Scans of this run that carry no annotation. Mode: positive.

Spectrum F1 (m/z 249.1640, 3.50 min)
(69.044, 100)
(69.050, 22)
(81.070, 13)
(105.030, 6)
(108.081, 6)
(109.076, 5)
(120.081, 6)
(121.076, 5)
(123.095, 6)
(124.084, 9)
(129.079, 8)
(149.106, 5)
(151.041, 16)
(151.087, 9)
(151.125, 77)
(162.126, 6)
(166.086, 16)
(167.080, 9)
(167.090, 24)
(167.119, 98)
(168.103, 11)
(249.160, 13)

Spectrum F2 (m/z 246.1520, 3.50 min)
(85.027, 15)
(91.055, 23)
(98.097, 22)
(107.050, 100)
(112.113, 58)
(113.022, 67)
(120.086, 20)
(121.065, 64)
(121.073, 18)
(122.065, 14)
(130.031, 28)
(136.080, 15)
(146.094, 17)
(146.103, 25)
(147.052, 15)
(147.078, 14)
(161.113, 14)
(164.072, 47)
(164.086, 23)
(164.109, 71)
(166.085, 22)
(246.148, 17)

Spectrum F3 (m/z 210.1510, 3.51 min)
(70.065, 10)
(91.054, 15)
(91.060, 12)
(94.069, 25)
(98.099, 15)
(103.059, 13)
(105.072, 13)
(109.072, 12)
(110.096, 12)
(111.058, 10)
(112.113, 100)
(113.115, 13)
(119.059, 12)
(120.051, 9)
(127.071, 14)
(128.069, 21)
(129.084, 17)
(137.063, 16)
(141.076, 16)
(151.124, 12)
(157.081, 9)
(169.147, 11)

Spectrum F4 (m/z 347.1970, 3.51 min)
(76.052, 21)
(96.056, 33)
(96.065, 10)
(100.117, 9)
(112.112, 27)
(118.054, 17)
(128.083, 29)
(132.087, 9)
(136.092, 11)
(139.114, 25)
(150.070, 10)
(160.074, 25)
(177.102, 14)
(181.138, 11)
(196.148, 33)
(198.106, 9)
(214.156, 100)
(246.183, 13)
(266.135, 15)
(302.207, 11)
(315.205, 67)
(330.140, 10)

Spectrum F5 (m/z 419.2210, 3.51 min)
(96.055, 11)
(109.102, 5)
(112.112, 10)
(112.120, 5)
(116.074, 5)
(118.050, 9)
(145.108, 5)
(160.067, 6)
(160.081, 5)
(177.101, 30)
(185.145, 6)
(192.136, 6)
(210.149, 7)
(211.134, 7)
(232.143, 6)
(233.171, 5)
(268.165, 6)
(286.176, 21)
(329.179, 5)
(387.227, 100)
(388.221, 10)
(388.240, 8)

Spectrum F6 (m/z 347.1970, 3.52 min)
(76.052, 10)
(96.056, 45)
(112.114, 18)
(118.050, 14)
(121.077, 7)
(128.081, 16)
(128.105, 8)
(135.078, 13)
(139.113, 34)
(154.122, 7)
(160.073, 12)
(177.095, 7)
(177.103, 7)
(178.132, 8)
(196.141, 9)
(196.153, 16)
(214.155, 100)
(215.159, 8)
(246.186, 7)
(265.124, 7)
(315.205, 57)
(316.206, 8)

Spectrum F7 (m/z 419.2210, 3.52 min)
(96.054, 13)
(112.111, 4)
(112.117, 4)
(116.090, 4)
(118.048, 6)
(130.053, 5)
(135.083, 9)
(160.072, 12)
(177.099, 16)
(177.107, 6)
(193.128, 8)
(205.133, 5)
(210.148, 10)
(211.134, 13)
(232.155, 4)
(268.170, 8)
(286.176, 31)
(287.177, 5)
(318.206, 6)
(387.224, 100)
(388.224, 13)
(388.245, 6)

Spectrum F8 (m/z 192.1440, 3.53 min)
(77.039, 5)
(91.055, 12)
(93.069, 8)
(93.076, 13)
(94.068, 4)
(95.070, 4)
(106.064, 4)
(108.083, 8)
(110.097, 100)
(111.072, 3)
(111.098, 7)
(128.046, 3)
(131.072, 13)
(132.080, 3)
(146.093, 6)
(146.104, 4)
(147.089, 4)
(151.058, 7)
(165.069, 5)
(174.092, 8)

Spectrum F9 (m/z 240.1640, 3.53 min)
(83.084, 22)
(98.069, 8)
(100.116, 8)
(112.111, 97)
(112.117, 100)
(113.113, 7)
(114.093, 25)
(124.043, 7)
(137.066, 7)
(140.109, 14)
(152.060, 13)
(157.070, 15)
(158.124, 8)
(167.057, 7)
(168.136, 7)
(170.066, 10)
(181.033, 11)
(181.078, 16)
(185.064, 10)
(193.092, 7)
(197.060, 12)
(199.086, 8)

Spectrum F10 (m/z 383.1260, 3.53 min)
(112.111, 51)
(112.117, 40)
(114.091, 100)
(132.072, 22)
(158.090, 21)
(159.065, 24)
(175.066, 27)
(184.135, 26)
(189.088, 43)
(210.147, 22)
(219.085, 73)
(222.163, 21)
(224.052, 23)
(227.179, 19)
(228.164, 37)
(237.159, 24)
(240.157, 49)
(249.100, 63)
(284.137, 23)
(309.115, 27)
(324.159, 20)
(353.157, 45)

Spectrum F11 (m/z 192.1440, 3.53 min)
(82.067, 7)
(91.052, 13)
(91.057, 10)
(93.068, 15)
(94.067, 7)
(95.075, 17)
(108.080, 10)
(110.072, 4)
(110.097, 100)
(111.056, 4)
(128.053, 5)
(130.064, 6)
(131.074, 12)
(146.095, 5)
(148.114, 3)
(151.053, 6)
(174.094, 5)

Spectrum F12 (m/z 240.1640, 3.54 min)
(70.072, 6)
(81.047, 5)
(83.085, 22)
(91.058, 8)
(98.103, 9)
(107.048, 5)
(107.057, 6)
(112.113, 100)
(114.090, 7)
(114.099, 6)
(122.050, 7)
(135.077, 7)
(143.074, 7)
(144.067, 7)
(147.048, 5)
(159.086, 6)
(170.070, 7)
(170.082, 9)
(181.025, 17)
(181.072, 11)
(195.103, 6)
(223.085, 9)

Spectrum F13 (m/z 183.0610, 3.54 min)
(115.055, 100)
(116.054, 3)
(116.060, 8)
(128.060, 3)
(129.071, 4)
(142.065, 15)
(154.070, 3)
(167.059, 4)
(168.069, 27)
(169.070, 3)

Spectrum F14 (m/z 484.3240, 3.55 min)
(100.110, 9)
(114.091, 95)
(115.099, 9)
(209.168, 8)
(210.148, 39)
(223.142, 10)
(227.175, 100)
(228.155, 13)
(228.167, 14)
(228.180, 10)
(241.157, 24)
(244.203, 31)
(323.236, 12)
(337.210, 15)
(340.262, 78)
(341.243, 8)
(341.256, 16)
(341.274, 8)
(354.243, 30)
(357.291, 27)
(466.334, 10)
(467.322, 43)

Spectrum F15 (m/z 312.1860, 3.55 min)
(107.088, 3)
(112.113, 100)
(113.117, 4)
(137.097, 6)
(164.109, 3)
(165.019, 11)
(165.099, 3)
(183.102, 5)
(270.067, 4)
(298.051, 18)

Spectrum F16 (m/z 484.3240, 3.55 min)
(100.112, 10)
(114.091, 77)
(128.072, 11)
(131.119, 14)
(209.168, 10)
(210.152, 39)
(227.176, 100)
(228.164, 17)
(241.153, 29)
(244.199, 18)
(244.211, 10)
(322.248, 20)
(337.214, 13)
(340.261, 68)
(341.266, 16)
(354.243, 30)
(357.286, 19)
(358.283, 8)
(466.336, 9)
(467.322, 28)
(467.343, 8)
(468.334, 9)

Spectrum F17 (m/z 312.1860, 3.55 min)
(83.088, 6)
(111.047, 4)
(112.112, 100)
(112.121, 17)
(113.120, 5)
(116.070, 4)
(135.083, 3)
(137.095, 7)
(156.094, 4)
(165.016, 14)
(165.101, 8)
(183.108, 7)
(192.109, 5)
(214.086, 3)
(270.051, 4)
(295.201, 3)
(298.050, 27)

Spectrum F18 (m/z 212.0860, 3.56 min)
(77.039, 13)
(91.057, 3)
(92.051, 11)
(94.065, 24)
(119.061, 100)
(120.063, 4)
(141.071, 4)
(142.079, 4)
(152.063, 13)
(157.062, 5)
(165.072, 11)
(167.087, 4)
(169.066, 4)
(170.072, 9)
(195.092, 22)

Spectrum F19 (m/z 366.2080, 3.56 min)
(98.097, 5)
(112.113, 22)
(126.128, 100)
(127.133, 4)
(145.061, 36)
(157.077, 23)
(159.083, 3)
(208.167, 5)
(366.208, 4)

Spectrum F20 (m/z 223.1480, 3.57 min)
(97.076, 27)
(123.090, 8)
(141.071, 3)
(141.101, 100)
(141.108, 41)
(142.108, 8)

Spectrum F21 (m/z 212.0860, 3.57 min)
(77.039, 13)
(91.054, 8)
(92.050, 9)
(94.067, 29)
(115.057, 5)
(119.061, 100)
(128.065, 7)
(129.068, 4)
(141.070, 5)
(142.076, 6)
(144.057, 9)
(152.064, 30)
(157.066, 9)
(165.070, 20)
(166.083, 5)
(169.065, 3)
(170.074, 13)
(195.090, 23)

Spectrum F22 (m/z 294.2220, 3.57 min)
(81.072, 5)
(83.086, 5)
(109.076, 3)
(112.114, 25)
(122.060, 4)
(126.128, 100)
(127.134, 13)
(134.097, 5)
(166.087, 3)
(166.118, 4)
(166.129, 5)
(196.097, 7)
(212.123, 4)
(213.088, 17)
(213.122, 8)
(265.148, 3)
(294.218, 6)

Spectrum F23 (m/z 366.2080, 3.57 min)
(83.085, 5)
(112.112, 21)
(126.128, 100)
(127.135, 3)
(145.061, 39)
(157.075, 29)
(208.175, 6)

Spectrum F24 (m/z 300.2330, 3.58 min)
(100.112, 100)
(112.112, 6)
(117.140, 5)
(121.099, 5)
(138.129, 11)
(139.111, 4)
(156.139, 4)
(166.124, 30)
(219.146, 3)
(265.227, 16)
(266.233, 4)

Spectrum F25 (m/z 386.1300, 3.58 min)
(97.099, 7)
(112.113, 32)
(114.087, 10)
(114.098, 14)
(125.097, 31)
(128.076, 9)
(153.091, 11)
(171.103, 43)
(172.102, 12)
(196.135, 9)
(227.129, 100)
(228.127, 11)
(245.139, 93)
(246.143, 11)
(254.074, 7)
(254.126, 7)
(254.143, 11)
(268.140, 18)
(269.154, 28)
(307.086, 9)
(364.234, 8)
(369.146, 10)

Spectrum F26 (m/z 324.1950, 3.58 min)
(83.089, 8)
(98.099, 15)
(112.111, 39)
(112.118, 20)
(123.080, 18)
(123.089, 8)
(127.056, 48)
(135.078, 8)
(140.144, 12)
(141.064, 9)
(162.127, 8)
(180.175, 27)
(183.103, 11)
(198.087, 20)
(208.151, 12)
(222.193, 10)
(253.191, 50)
(262.217, 13)
(280.167, 29)
(306.202, 17)
(306.223, 100)
(307.235, 8)

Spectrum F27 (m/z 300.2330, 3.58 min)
(83.088, 6)
(93.072, 5)
(100.113, 100)
(101.118, 4)
(112.112, 10)
(117.140, 8)
(121.100, 4)
(138.128, 18)
(166.123, 33)
(219.117, 4)
(265.230, 19)

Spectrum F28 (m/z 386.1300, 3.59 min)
(89.064, 16)
(100.111, 20)
(112.112, 62)
(112.121, 27)
(114.092, 69)
(125.090, 15)
(125.097, 50)
(147.082, 20)
(153.095, 29)
(160.074, 15)
(165.098, 26)
(171.104, 90)
(173.092, 19)
(184.132, 17)
(227.132, 100)
(245.137, 81)
(245.149, 32)
(254.130, 42)
(268.142, 34)
(269.148, 25)
(269.161, 26)
(307.092, 19)

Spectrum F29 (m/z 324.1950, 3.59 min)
(98.098, 6)
(112.111, 37)
(112.119, 8)
(122.095, 6)
(123.083, 25)
(127.057, 68)
(133.108, 11)
(141.068, 5)
(145.101, 6)
(180.177, 22)
(195.101, 6)
(198.085, 16)
(208.150, 20)
(222.189, 7)
(224.127, 5)
(242.142, 8)
(253.193, 41)
(262.219, 15)
(280.168, 28)
(280.227, 6)
(306.219, 100)
(307.235, 6)

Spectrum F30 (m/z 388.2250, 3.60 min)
(87.045, 4)
(89.060, 100)
(90.063, 3)
(112.111, 11)
(133.087, 75)
(177.118, 10)
(270.179, 3)
(288.196, 4)
(371.230, 3)

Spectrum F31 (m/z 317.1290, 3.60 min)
(72.057, 18)
(112.111, 13)
(114.095, 18)
(116.104, 14)
(116.112, 30)
(160.077, 18)
(172.037, 44)
(184.141, 45)
(184.150, 43)
(198.158, 34)
(200.029, 16)
(200.038, 56)
(216.173, 28)
(218.047, 78)
(218.083, 14)
(218.105, 13)
(227.164, 13)
(236.095, 21)
(236.107, 23)
(236.130, 100)
(272.203, 17)
(285.190, 16)

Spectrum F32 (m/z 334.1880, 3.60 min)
(91.054, 3)
(97.102, 3)
(112.112, 9)
(125.095, 3)
(131.049, 6)
(131.057, 5)
(135.082, 3)
(153.066, 5)
(213.093, 3)
(214.088, 3)
(215.129, 100)
(216.132, 15)
(232.077, 3)
(235.138, 5)
(252.126, 5)
(252.137, 4)
(253.127, 5)
(260.088, 11)
(260.100, 6)
(306.170, 3)

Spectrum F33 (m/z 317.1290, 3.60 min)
(72.055, 16)
(96.054, 10)
(116.087, 11)
(116.109, 14)
(120.076, 9)
(135.082, 11)
(148.111, 13)
(160.081, 10)
(162.132, 12)
(172.040, 28)
(184.144, 100)
(188.069, 13)
(200.037, 22)
(212.113, 12)
(216.173, 14)
(218.053, 9)
(236.091, 14)
(236.130, 53)
(245.099, 10)
(246.114, 10)
(285.203, 10)
(286.194, 11)

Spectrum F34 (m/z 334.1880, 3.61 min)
(112.114, 23)
(112.121, 6)
(121.041, 8)
(132.086, 6)
(138.093, 6)
(160.082, 11)
(174.094, 9)
(176.070, 9)
(176.110, 6)
(205.135, 7)
(206.112, 6)
(214.094, 7)
(215.129, 100)
(216.132, 17)
(228.065, 6)
(228.112, 7)
(234.109, 7)
(235.148, 9)
(252.129, 14)
(260.094, 43)
(286.141, 8)
(317.153, 6)

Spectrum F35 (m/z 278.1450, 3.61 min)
(83.086, 8)
(91.050, 6)
(112.115, 23)
(120.082, 5)
(122.067, 3)
(123.088, 4)
(126.128, 22)
(133.067, 3)
(136.075, 14)
(146.099, 3)
(147.074, 4)
(147.088, 5)
(161.034, 3)
(174.096, 3)
(178.098, 4)
(196.085, 6)
(196.135, 7)
(198.141, 4)
(201.047, 100)
(217.144, 7)
(218.158, 4)
(261.164, 5)

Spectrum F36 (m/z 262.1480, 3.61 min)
(83.086, 4)
(106.065, 5)
(107.057, 4)
(107.078, 3)
(112.110, 3)
(119.086, 3)
(120.079, 5)
(121.089, 4)
(133.083, 3)
(134.057, 5)
(134.096, 13)
(135.057, 4)
(147.099, 4)
(162.055, 4)
(162.092, 13)
(163.091, 6)
(180.080, 4)
(180.102, 100)
(181.098, 6)
(181.107, 4)
(244.158, 3)
(262.149, 3)

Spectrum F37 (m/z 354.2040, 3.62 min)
(91.022, 17)
(100.076, 24)
(100.116, 23)
(111.049, 25)
(112.079, 24)
(112.112, 72)
(114.087, 31)
(114.092, 100)
(115.092, 18)
(128.070, 26)
(140.073, 18)
(182.154, 54)
(182.166, 20)
(209.130, 17)
(210.150, 77)
(224.140, 19)
(226.104, 19)
(227.189, 19)
(228.159, 19)
(254.163, 18)
(255.149, 18)
(336.219, 19)

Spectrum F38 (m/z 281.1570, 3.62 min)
(83.086, 11)
(91.054, 4)
(97.076, 22)
(112.115, 29)
(116.108, 4)
(120.086, 6)
(123.091, 4)
(135.092, 7)
(136.087, 4)
(139.088, 32)
(149.058, 4)
(163.091, 6)
(164.107, 5)
(166.085, 4)
(181.102, 5)
(199.108, 100)
(200.106, 5)
(200.125, 8)
(221.167, 9)
(239.147, 4)
(264.165, 4)
(264.194, 3)

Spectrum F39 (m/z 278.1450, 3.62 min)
(107.047, 3)
(112.111, 26)
(112.119, 4)
(121.089, 4)
(126.132, 6)
(132.086, 4)
(136.076, 11)
(146.102, 3)
(148.114, 4)
(152.072, 4)
(160.072, 4)
(163.121, 6)
(170.092, 4)
(173.053, 4)
(190.127, 4)
(197.128, 4)
(201.048, 100)
(204.149, 5)
(217.148, 9)
(218.154, 8)
(218.170, 4)
(260.180, 4)

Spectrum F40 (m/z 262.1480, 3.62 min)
(83.092, 3)
(107.068, 4)
(112.121, 3)
(120.081, 4)
(121.077, 3)
(121.088, 4)
(134.061, 5)
(134.097, 17)
(162.090, 7)
(162.096, 6)
(163.091, 3)
(180.102, 100)
(181.098, 10)
(181.108, 8)

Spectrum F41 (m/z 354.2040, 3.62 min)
(96.087, 14)
(100.113, 15)
(104.108, 15)
(111.044, 18)
(111.050, 10)
(112.074, 13)
(112.112, 99)
(114.092, 100)
(128.067, 22)
(128.075, 13)
(137.096, 12)
(140.072, 24)
(148.081, 13)
(182.153, 50)
(184.141, 12)
(210.134, 11)
(210.149, 77)
(210.162, 17)
(273.195, 14)
(336.221, 12)
(337.172, 13)
(354.201, 17)

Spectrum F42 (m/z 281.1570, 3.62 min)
(82.075, 4)
(83.090, 5)
(97.076, 20)
(111.088, 4)
(112.110, 8)
(112.117, 30)
(112.123, 7)
(114.098, 4)
(123.085, 4)
(139.087, 39)
(167.086, 5)
(182.095, 6)
(182.116, 3)
(199.108, 100)
(200.120, 10)
(210.123, 5)
(221.166, 5)
(222.179, 6)
(224.094, 5)
(265.144, 4)
(265.205, 4)
(266.116, 4)

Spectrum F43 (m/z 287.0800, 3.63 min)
(83.087, 12)
(100.112, 9)
(112.113, 100)
(113.114, 6)
(115.056, 4)
(142.122, 4)
(144.074, 3)
(189.055, 16)
(206.108, 4)
(206.117, 3)
(206.166, 4)
(229.067, 29)

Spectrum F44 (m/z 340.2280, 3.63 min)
(96.077, 4)
(96.082, 13)
(96.088, 5)
(112.112, 13)
(112.120, 4)
(113.109, 16)
(114.092, 49)
(121.029, 6)
(149.024, 70)
(150.026, 8)
(207.066, 14)
(209.165, 100)
(210.168, 9)
(226.191, 11)
(227.176, 32)
(228.159, 4)
(228.174, 4)
(322.251, 46)
(323.249, 4)
(323.261, 3)

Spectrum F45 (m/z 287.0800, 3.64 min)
(83.087, 11)
(86.058, 10)
(86.064, 7)
(100.111, 13)
(107.055, 7)
(112.113, 100)
(114.091, 6)
(114.100, 4)
(142.120, 5)
(142.128, 4)
(148.078, 5)
(187.125, 6)
(188.086, 4)
(189.051, 9)
(189.061, 17)
(205.071, 4)
(205.094, 4)
(206.119, 13)
(229.066, 24)
(229.078, 18)
(241.144, 5)
(270.186, 5)

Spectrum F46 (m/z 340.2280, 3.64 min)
(96.080, 18)
(96.085, 9)
(112.112, 19)
(113.108, 16)
(114.092, 55)
(121.027, 5)
(149.023, 70)
(150.028, 8)
(207.066, 13)
(209.166, 100)
(210.168, 12)
(226.193, 10)
(227.177, 28)
(228.158, 11)
(228.182, 6)
(322.249, 47)
(323.252, 6)

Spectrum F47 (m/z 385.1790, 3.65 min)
(89.060, 6)
(100.110, 10)
(103.037, 13)
(103.044, 10)
(112.109, 12)
(112.117, 14)
(114.093, 23)
(125.077, 5)
(128.073, 5)
(128.109, 6)
(142.087, 6)
(145.132, 18)
(145.142, 7)
(150.070, 7)
(196.171, 18)
(210.153, 7)
(213.193, 16)
(213.205, 20)
(241.192, 100)
(242.196, 13)
(258.217, 19)
(340.251, 5)

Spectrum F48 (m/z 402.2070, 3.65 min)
(87.044, 18)
(89.059, 49)
(89.066, 19)
(100.115, 8)
(103.040, 100)
(104.042, 9)
(112.112, 36)
(131.070, 11)
(133.087, 69)
(177.102, 8)
(177.121, 8)
(185.082, 8)
(212.137, 8)
(213.099, 10)
(230.176, 8)
(232.060, 15)
(232.074, 12)
(234.167, 14)
(302.230, 12)
(366.199, 11)
(370.240, 8)
(402.209, 29)

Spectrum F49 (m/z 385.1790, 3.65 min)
(89.061, 18)
(100.115, 26)
(103.039, 23)
(103.046, 16)
(112.077, 13)
(112.113, 47)
(114.090, 32)
(114.102, 10)
(128.071, 13)
(145.130, 30)
(149.034, 16)
(153.066, 10)
(196.171, 35)
(210.149, 16)
(211.156, 10)
(213.194, 15)
(213.202, 39)
(228.172, 14)
(241.192, 100)
(242.187, 11)
(244.205, 9)
(258.219, 34)

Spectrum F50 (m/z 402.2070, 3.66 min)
(87.045, 26)
(89.060, 78)
(103.039, 100)
(103.047, 24)
(107.051, 22)
(112.114, 64)
(131.073, 49)
(133.088, 70)
(135.082, 39)
(147.042, 21)
(147.071, 30)
(157.112, 20)
(172.107, 40)
(176.084, 24)
(177.114, 19)
(222.097, 24)
(232.060, 23)
(232.068, 62)
(234.158, 29)
(287.114, 22)
(307.104, 35)
(402.210, 77)

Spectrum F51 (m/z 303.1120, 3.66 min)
(112.112, 4)
(114.093, 4)
(132.080, 4)
(134.095, 4)
(135.056, 4)
(138.031, 9)
(144.081, 4)
(159.058, 4)
(176.112, 6)
(201.070, 8)
(201.112, 4)
(204.100, 6)
(221.091, 5)
(221.123, 6)
(222.107, 4)
(222.128, 6)
(222.163, 7)
(227.130, 8)
(231.120, 100)
(232.140, 7)
(245.136, 25)
(285.167, 5)

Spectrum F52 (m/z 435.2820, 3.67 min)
(112.113, 32)
(126.127, 11)
(126.138, 9)
(135.079, 11)
(159.081, 8)
(161.096, 7)
(182.130, 6)
(195.103, 100)
(196.103, 6)
(206.117, 13)
(207.099, 7)
(221.111, 8)
(261.126, 7)
(262.140, 8)
(276.200, 6)
(278.104, 13)
(325.185, 8)
(336.127, 7)
(337.141, 29)
(418.175, 8)
(418.240, 10)
(435.277, 15)

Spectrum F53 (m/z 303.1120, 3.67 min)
(112.111, 10)
(113.127, 13)
(120.049, 9)
(135.076, 9)
(138.029, 11)
(160.121, 11)
(176.099, 8)
(176.108, 8)
(187.088, 7)
(193.086, 7)
(201.067, 9)
(201.076, 7)
(202.075, 8)
(204.099, 8)
(222.081, 7)
(222.111, 27)
(222.128, 7)
(227.119, 12)
(231.122, 97)
(232.130, 8)
(245.137, 100)
(288.165, 8)

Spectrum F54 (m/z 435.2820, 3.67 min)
(100.111, 13)
(112.111, 41)
(112.119, 12)
(126.132, 32)
(135.083, 28)
(137.074, 11)
(139.078, 11)
(161.092, 16)
(177.105, 12)
(195.102, 100)
(195.111, 25)
(196.102, 20)
(206.118, 19)
(219.121, 11)
(221.104, 22)
(227.112, 13)
(232.065, 14)
(255.093, 14)
(261.127, 19)
(276.173, 15)
(337.143, 34)
(417.206, 11)

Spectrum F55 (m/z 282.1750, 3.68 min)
(83.089, 5)
(89.027, 14)
(93.071, 6)
(95.085, 8)
(112.085, 5)
(112.113, 100)
(115.991, 7)
(122.100, 5)
(134.095, 5)
(134.103, 4)
(137.071, 5)
(152.104, 12)
(153.093, 5)
(154.069, 5)
(159.987, 6)
(169.103, 4)
(171.099, 5)
(179.085, 5)
(182.117, 5)
(200.075, 10)
(200.120, 7)
(201.130, 7)

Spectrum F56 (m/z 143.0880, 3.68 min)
(51.027, 3)
(55.056, 11)
(60.977, 4)
(60.987, 3)
(71.017, 6)
(77.034, 5)
(89.041, 21)
(101.042, 15)
(102.049, 4)
(103.050, 7)
(103.060, 13)
(104.050, 6)
(115.054, 100)
(116.049, 11)
(116.060, 32)
(116.150, 4)
(117.058, 16)
(117.074, 16)
(120.132, 4)
(127.055, 29)
(128.064, 61)
(129.075, 4)

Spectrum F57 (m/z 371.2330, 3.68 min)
(70.064, 4)
(96.079, 5)
(100.076, 4)
(112.075, 7)
(112.113, 27)
(114.092, 100)
(128.070, 9)
(133.088, 6)
(135.079, 8)
(136.082, 5)
(140.071, 4)
(194.123, 4)
(210.149, 13)
(211.163, 6)
(222.115, 12)
(226.192, 5)
(227.177, 33)
(240.120, 6)
(255.118, 4)
(269.037, 4)
(299.145, 5)
(371.229, 14)

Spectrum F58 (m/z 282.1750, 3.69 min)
(82.066, 10)
(91.056, 9)
(107.056, 7)
(108.079, 7)
(109.107, 11)
(110.076, 8)
(110.096, 8)
(112.113, 100)
(123.082, 9)
(134.099, 6)
(136.086, 8)
(137.111, 12)
(138.095, 7)
(152.106, 24)
(153.086, 7)
(153.100, 6)
(154.066, 8)
(156.084, 8)
(182.106, 6)
(185.081, 8)
(200.071, 16)
(201.076, 13)

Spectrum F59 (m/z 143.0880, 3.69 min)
(60.989, 9)
(60.992, 8)
(77.039, 15)
(89.037, 15)
(90.038, 6)
(91.044, 13)
(91.055, 16)
(98.012, 6)
(103.050, 11)
(103.059, 9)
(115.053, 100)
(116.046, 7)
(116.054, 16)
(116.062, 36)
(117.058, 9)
(126.049, 20)
(127.053, 14)
(127.062, 10)
(128.053, 12)
(128.062, 39)
(128.069, 28)
(143.085, 17)

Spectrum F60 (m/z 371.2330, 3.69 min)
(100.080, 4)
(100.114, 13)
(111.043, 5)
(112.075, 13)
(112.112, 30)
(114.092, 100)
(115.092, 8)
(128.071, 5)
(140.073, 7)
(155.088, 5)
(182.160, 5)
(194.119, 8)
(201.069, 4)
(210.148, 14)
(210.163, 4)
(215.066, 4)
(222.121, 6)
(223.120, 4)
(227.178, 10)
(228.159, 4)
(240.124, 9)
(354.238, 6)

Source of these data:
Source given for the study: cover crops
Preparation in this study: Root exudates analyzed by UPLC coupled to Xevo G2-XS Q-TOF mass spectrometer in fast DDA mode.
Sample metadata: material: root exudate
Study: CoverCrop RootExudates LCMS/MS DDA
Accession: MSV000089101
